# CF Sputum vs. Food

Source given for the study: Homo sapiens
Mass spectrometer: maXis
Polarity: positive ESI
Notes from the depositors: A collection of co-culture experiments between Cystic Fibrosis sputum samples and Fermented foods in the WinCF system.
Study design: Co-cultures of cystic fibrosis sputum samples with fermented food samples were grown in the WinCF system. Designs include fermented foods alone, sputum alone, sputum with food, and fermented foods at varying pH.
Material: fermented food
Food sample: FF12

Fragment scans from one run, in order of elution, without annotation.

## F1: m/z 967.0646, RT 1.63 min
m/z (Th),abundance
922.010,100
923.015,22
112.894,14
226.073,14
640.419,14
551.895,13
211.000,13
283.905,12
156.080,11
595.330,11
249.051,10
666.090,10
496.229,10
532.015,9
699.045,9
794.750,9
880.458,9
174.996,9
794.862,9
675.124,8
758.890,8
925.003,8
920.016,8
919.805,8
929.991,8
474.162,8
549.870,8
840.726,8

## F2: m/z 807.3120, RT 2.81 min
m/z (Th),abundance
807.312,100
590.204,49
718.263,48
406.083,39
218.112,30
591.209,25
201.087,21
534.142,18
519.177,17
522.198,17
562.221,16
477.124,16
606.167,15
545.192,14
572.190,14
607.230,14
378.090,13
484.240,12
677.193,12
505.114,12
407.087,11
521.200,11
605.188,11
719.262,10
247.054,10
413.129,10
332.142,9
563.203,9

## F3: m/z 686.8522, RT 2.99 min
m/z (Th),abundance
686.855,100
286.139,97
189.085,31
685.325,26
287.145,25
527.238,24
536.304,24
544.284,23
472.247,23
592.807,23
155.084,19
419.216,19
611.915,18
269.141,16
537.283,16
386.186,16
586.247,16
171.074,16
684.322,16
529.273,15
251.157,15
530.270,15
521.282,14
593.330,14
662.293,14
360.177,14
584.262,14
572.591,14

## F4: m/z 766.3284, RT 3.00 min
m/z (Th),abundance
552.196,100
766.331,77
433.137,49
328.170,47
302.102,45
421.156,43
104.054,32
303.098,32
215.140,30
197.130,28
653.241,27
385.139,26
304.096,26
535.191,25
403.145,25
647.277,23
187.144,21
430.191,21
534.190,21
553.200,21
635.238,21
500.229,20
288.121,19
649.280,19
231.092,18
274.103,18
142.119,18
617.216,18

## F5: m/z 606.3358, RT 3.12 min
m/z (Th),abundance
606.332,100
143.118,43
136.075,31
459.264,30
286.135,26
143.080,23
203.100,22
229.120,21
171.109,21
240.135,20
379.197,19
356.145,19
327.216,18
249.094,18
585.299,15
155.076,15
170.098,15
156.083,15
326.173,15
305.138,14
442.237,14
140.080,14
158.096,14
268.128,14
194.100,14
215.138,13
137.071,13
488.227,13

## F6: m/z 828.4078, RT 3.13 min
m/z (Th),abundance
488.197,100
828.414,25
587.268,18
681.354,18
489.201,16
276.114,15
341.216,14
325.144,11
470.179,11
341.144,10
173.136,9
218.801,9
586.253,9
136.079,8
171.081,8
585.267,8
200.144,7
251.113,7
649.693,7
401.666,7
476.789,7
488.292,7
588.275,7
443.346,7
365.185,7
557.789,7
203.063,7
312.150,7

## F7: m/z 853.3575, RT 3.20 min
m/z (Th),abundance
407.193,100
853.350,23
408.195,20
447.177,8
409.196,8
688.278,7
637.278,7
300.119,6
389.182,6
217.082,5
242.114,5
155.080,5
419.173,5
328.152,4
601.250,4
253.118,4
166.085,4
609.247,4
254.122,4
411.165,4
537.233,4
401.183,4
390.182,4
689.275,4
310.138,4
243.117,3
136.083,3
544.229,3

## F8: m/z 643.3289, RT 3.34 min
m/z (Th),abundance
229.155,100
286.140,29
643.329,21
230.160,21
415.181,21
387.186,16
187.071,16
209.094,12
110.071,12
245.075,12
512.237,12
297.144,10
173.057,8
297.119,8
369.174,8
166.086,8
130.050,8
213.159,8
213.082,8
352.159,7
171.110,7
641.320,7
303.105,7
317.126,7
313.219,7
483.047,7
217.083,7
183.147,7

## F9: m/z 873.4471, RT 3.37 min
m/z (Th),abundance
873.446,100
602.295,51
603.301,29
691.342,25
505.243,19
189.087,18
595.278,14
646.331,14
316.146,12
641.814,12
839.390,11
376.111,11
517.232,11
611.251,10
625.750,10
540.296,10
640.310,10
254.162,10
285.156,10
345.190,10
414.310,10
429.263,10
555.314,10
735.327,10
201.105,9
439.213,9
708.749,9
614.312,9

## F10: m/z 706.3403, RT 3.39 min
m/z (Th),abundance
477.234,100
169.131,87
478.237,81
281.115,80
197.126,75
408.224,66
578.276,54
247.146,45
344.196,43
309.152,42
198.126,40
283.139,37
299.139,35
120.080,34
280.160,34
212.097,34
573.303,33
245.132,32
359.184,30
398.239,28
136.074,28
409.236,27
574.301,27
86.059,27
534.251,27
704.345,26
427.241,26
155.078,26

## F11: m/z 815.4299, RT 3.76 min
m/z (Th),abundance
530.283,100
531.286,28
365.216,17
258.158,16
266.152,16
815.432,14
383.232,14
483.263,11
650.360,11
334.161,11
531.358,11
532.289,10
197.129,10
169.133,10
284.160,10
260.078,8
386.223,8
798.408,7
285.174,7
287.158,7
586.295,7
183.100,7
175.117,7
233.160,7
241.131,7
249.113,7
273.161,7
301.189,7

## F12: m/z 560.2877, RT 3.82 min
m/z (Th),abundance
412.182,100
302.149,99
120.080,80
86.096,60
171.115,56
235.105,48
297.152,45
414.271,45
364.174,38
102.053,35
254.159,31
303.151,31
424.262,30
121.086,30
311.169,29
459.277,28
531.268,28
395.146,27
227.168,26
513.230,25
545.325,24
329.178,24
469.280,24
277.005,23
185.168,23
470.230,23
249.116,23
313.239,23

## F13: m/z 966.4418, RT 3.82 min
m/z (Th),abundance
520.275,100
966.443,73
521.279,28
447.169,23
836.353,23
835.346,19
949.421,15
922.004,15
688.273,14
818.334,14
665.357,12
649.331,12
948.430,12
258.155,11
389.177,11
808.533,11
962.410,10
355.077,10
235.964,10
551.736,10
417.037,9
884.096,9
453.474,9
716.283,9
391.151,9
601.344,9
950.833,9
318.135,9

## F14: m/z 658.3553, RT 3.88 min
m/z (Th),abundance
302.150,100
240.134,29
303.152,28
329.220,24
258.144,12
357.214,11
205.096,10
300.154,9
173.129,9
658.354,8
183.114,8
188.070,8
129.101,8
230.149,8
330.219,7
302.192,7
201.123,7
355.066,6
169.135,5
355.129,5
217.130,5
259.148,5
263.143,4
284.140,4
358.212,4
448.147,3
63.930,3
303.194,3

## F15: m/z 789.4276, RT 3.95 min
m/z (Th),abundance
658.340,100
545.259,93
573.305,68
316.164,68
517.274,60
286.141,51
546.271,48
169.095,47
530.266,43
428.180,43
714.380,42
347.115,41
460.216,41
643.355,41
715.391,41
317.172,40
446.186,40
583.297,37
488.219,33
329.118,33
84.042,32
431.238,32
525.211,32
483.183,32
155.815,31
277.174,31
390.149,31
403.228,31

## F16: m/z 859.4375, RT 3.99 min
m/z (Th),abundance
344.180,100
385.169,24
498.260,21
516.267,20
338.168,20
344.217,19
471.238,19
516.626,17
662.677,16
280.103,16
227.177,16
654.368,16
315.202,15
304.690,15
345.185,15
495.897,15
517.279,15
387.186,15
150.977,15
403.184,15
404.224,15
302.128,14
599.313,14
673.312,14
276.287,14
499.256,14
318.149,14
216.142,14

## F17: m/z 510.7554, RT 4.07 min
m/z (Th),abundance
300.171,100
215.139,37
141.102,31
272.174,29
399.238,26
249.124,20
116.070,18
159.091,18
286.152,14
143.117,13
187.085,12
165.059,11
120.079,11
304.147,10
270.182,10
363.043,10
253.120,9
392.174,9
297.224,9
84.083,8
213.195,8
356.154,8
102.065,8
327.280,8
258.161,8
285.066,8
183.150,8
390.133,8

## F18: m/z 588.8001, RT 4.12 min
m/z (Th),abundance
534.255,100
286.140,54
182.080,52
157.097,39
535.258,38
367.246,24
136.073,21
205.094,21
120.080,20
129.102,19
211.145,19
353.177,18
530.280,18
335.166,17
282.147,17
229.156,16
231.111,16
249.123,15
386.166,14
516.250,14
405.222,13
536.266,13
213.154,13
373.702,13
371.195,13
183.148,13
217.132,12
473.283,12

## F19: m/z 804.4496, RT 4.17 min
m/z (Th),abundance
804.448,100
538.321,73
439.255,70
326.170,63
425.241,36
539.323,25
685.395,25
440.257,24
411.261,18
213.084,16
412.261,15
510.327,15
327.172,15
657.397,14
267.133,13
426.242,13
572.312,12
211.146,11
298.176,10
441.265,10
512.324,10
326.230,9
475.262,8
328.178,8
397.253,8
183.151,7
489.273,7
247.146,7

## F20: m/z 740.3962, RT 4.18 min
m/z (Th),abundance
302.149,100
740.397,51
439.256,48
340.185,40
326.169,35
303.156,26
411.260,18
440.259,16
205.093,12
401.216,12
322.119,11
738.405,11
627.307,11
211.144,11
301.948,11
412.260,11
303.183,10
341.183,10
129.035,10
227.104,10
437.236,10
381.959,9
199.134,9
259.786,9
440.676,9
339.215,9
199.176,9
87.054,9

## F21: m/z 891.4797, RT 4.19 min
m/z (Th),abundance
625.354,100
891.475,90
691.364,62
326.169,59
526.285,38
425.237,37
772.420,37
213.083,35
692.367,30
298.174,28
426.241,25
626.358,25
527.288,24
693.376,21
572.308,21
608.349,21
395.196,18
473.247,17
607.348,17
413.205,16
327.173,15
745.423,15
754.423,14
534.266,13
508.268,13
498.287,13
348.203,13
674.353,12

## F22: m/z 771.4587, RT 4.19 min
m/z (Th),abundance
214.117,100
313.186,73
541.297,37
640.366,36
459.276,23
328.183,21
771.449,20
542.311,20
426.269,17
148.060,16
329.143,15
427.253,15
527.276,15
623.336,14
327.200,14
428.208,14
186.125,14
534.245,13
428.296,13
641.374,13
595.337,12
425.200,12
605.231,11
212.194,10
141.100,10
197.090,10
286.110,10
622.725,10

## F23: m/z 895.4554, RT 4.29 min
m/z (Th),abundance
661.355,100
895.458,47
662.354,25
892.475,22
664.368,22
663.361,21
417.167,15
332.162,14
542.905,14
530.264,14
764.351,14
418.175,13
417.193,12
451.231,12
856.930,12
413.275,11
200.064,11
550.947,11
321.106,10
367.175,10
115.086,10
247.129,10
203.185,10
431.266,10
740.635,10
568.128,10
773.476,10
187.108,9

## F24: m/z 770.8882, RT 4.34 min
m/z (Th),abundance
534.254,100
227.175,51
535.258,35
199.179,30
770.896,29
437.201,23
744.391,19
536.254,18
335.172,18
282.144,17
629.186,15
767.379,15
438.212,14
195.110,13
328.158,12
446.205,12
769.380,12
112.982,12
313.117,12
46.000,12
253.118,12
182.091,11
660.485,11
468.273,11
671.875,11
574.114,11
659.867,11
589.813,11

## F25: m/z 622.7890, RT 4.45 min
m/z (Th),abundance
279.171,100
330.175,98
622.790,92
136.075,75
226.157,72
341.176,68
504.254,68
124.080,66
245.116,63
584.885,63
183.087,61
433.284,61
263.064,60
354.256,60
348.065,59
422.854,58
461.274,58
119.910,57
275.129,57
620.352,57
502.983,56
159.117,55
231.107,55
356.242,55
127.073,54
219.133,54
329.149,54
201.114,53

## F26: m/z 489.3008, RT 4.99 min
m/z (Th),abundance
489.301,100
413.265,29
470.286,26
471.297,23
414.267,23
443.267,18
487.244,15
353.232,14
394.922,14
381.442,13
487.293,13
351.173,12
131.099,11
474.247,11
93.915,11
105.074,11
229.129,11
348.681,10
120.080,10
263.122,10
91.053,10
294.919,10
433.317,10
129.103,9
381.015,9
341.264,9
383.063,9
420.376,9

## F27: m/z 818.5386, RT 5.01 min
m/z (Th),abundance
488.297,100
489.300,47
353.230,29
510.281,20
412.303,17
466.318,17
351.216,14
355.245,12
504.280,10
136.081,10
134.998,9
470.234,9
319.158,9
575.330,9
113.101,9
413.198,9
744.400,9
159.070,9
686.192,9
742.422,9
185.093,8
673.337,8
272.098,8
392.190,8
506.422,8
316.129,8
486.286,8
410.693,8

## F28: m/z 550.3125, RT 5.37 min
m/z (Th),abundance
184.073,100
184.105,20
107.053,18
251.195,16
459.019,16
258.113,16
293.229,16
107.084,15
144.041,15
153.065,15
537.177,15
321.243,15
337.200,15
370.289,14
187.113,14
140.073,14
353.232,14
372.140,14
274.187,14
428.234,14
199.187,13
330.203,13
262.977,13
278.214,13
473.272,13
119.085,13
365.159,13
96.093,13

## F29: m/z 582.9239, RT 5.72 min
m/z (Th),abundance
540.914,100
352.951,61
538.916,56
542.911,53
354.945,42
381.034,32
379.033,24
541.916,23
153.000,19
380.037,19
184.070,12
355.952,11
210.068,11
373.130,11
197.100,11
409.139,11
540.999,11
125.096,11
277.177,11
486.167,11
274.053,10
295.872,10
381.127,10
288.286,10
296.273,10
370.167,10
130.085,10
382.035,10

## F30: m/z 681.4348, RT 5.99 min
m/z (Th),abundance
303.227,100
288.291,25
304.229,18
437.191,17
244.302,16
679.470,16
158.913,15
118.085,14
303.074,14
95.092,14
491.141,14
213.015,13
323.083,13
226.956,12
295.209,12
215.144,12
244.265,12
304.274,12
197.125,12
337.146,12
438.197,12
120.089,11
571.089,11
212.151,11
289.299,11
474.223,11
300.258,10
495.813,10
